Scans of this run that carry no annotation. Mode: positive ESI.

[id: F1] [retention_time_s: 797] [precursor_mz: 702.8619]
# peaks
(158.961 34%)
(184.073 43%)
(226.952 100%)
(294.933 14%)
(339.290 19%)
(362.925 21%)
(364.253 11%)
(365.137 48%)
(430.916 12%)
(564.549 11%)

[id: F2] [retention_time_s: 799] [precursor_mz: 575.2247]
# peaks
(233.080 11%)
(243.096 6%)
(261.108 32%)
(306.921 7%)
(337.105 100%)
(338.106 14%)
(339.139 6%)
(365.132 69%)
(366.133 6%)
(383.149 6%)

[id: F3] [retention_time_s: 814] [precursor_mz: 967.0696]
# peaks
(289.932 8%)
(337.104 12%)
(383.705 13%)
(751.629 9%)
(753.763 7%)
(892.671 6%)
(922.014 100%)
(922.497 7%)
(923.019 29%)
(928.558 6%)

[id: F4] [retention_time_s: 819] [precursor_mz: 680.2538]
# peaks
(149.061 5%)
(337.103 56%)
(338.095 7%)
(365.135 100%)
(366.144 11%)
(367.117 7%)
(494.782 5%)
(568.001 5%)
(613.635 5%)
(632.901 5%)

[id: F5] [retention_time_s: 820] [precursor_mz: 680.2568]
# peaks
(163.064 4%)
(337.102 46%)
(338.109 6%)
(365.134 100%)
(366.139 24%)
(367.136 5%)
(495.679 4%)
(566.693 5%)
(608.793 4%)
(641.741 5%)

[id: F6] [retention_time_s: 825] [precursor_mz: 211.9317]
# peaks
(77.040 8%)
(78.042 7%)
(105.034 100%)
(132.959 8%)
(149.061 34%)
(149.941 8%)
(150.062 12%)
(154.929 7%)
(177.052 9%)
(181.015 8%)

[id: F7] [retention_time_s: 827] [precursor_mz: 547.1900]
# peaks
(131.984 5%)
(140.039 5%)
(233.077 18%)
(285.067 5%)
(316.947 6%)
(337.105 100%)
(338.102 19%)
(415.082 6%)
(425.984 5%)
(445.102 6%)

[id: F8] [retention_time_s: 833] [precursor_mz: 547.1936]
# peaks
(186.918 6%)
(222.940 7%)
(233.077 21%)
(246.965 9%)
(308.852 6%)
(337.106 100%)
(338.110 25%)
(340.799 7%)
(435.055 9%)
(521.989 6%)

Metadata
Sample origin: Homo sapiens
Mass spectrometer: maXis
Study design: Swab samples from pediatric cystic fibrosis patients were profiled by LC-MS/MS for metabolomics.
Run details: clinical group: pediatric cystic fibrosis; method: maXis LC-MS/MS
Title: Pediatric CF samples
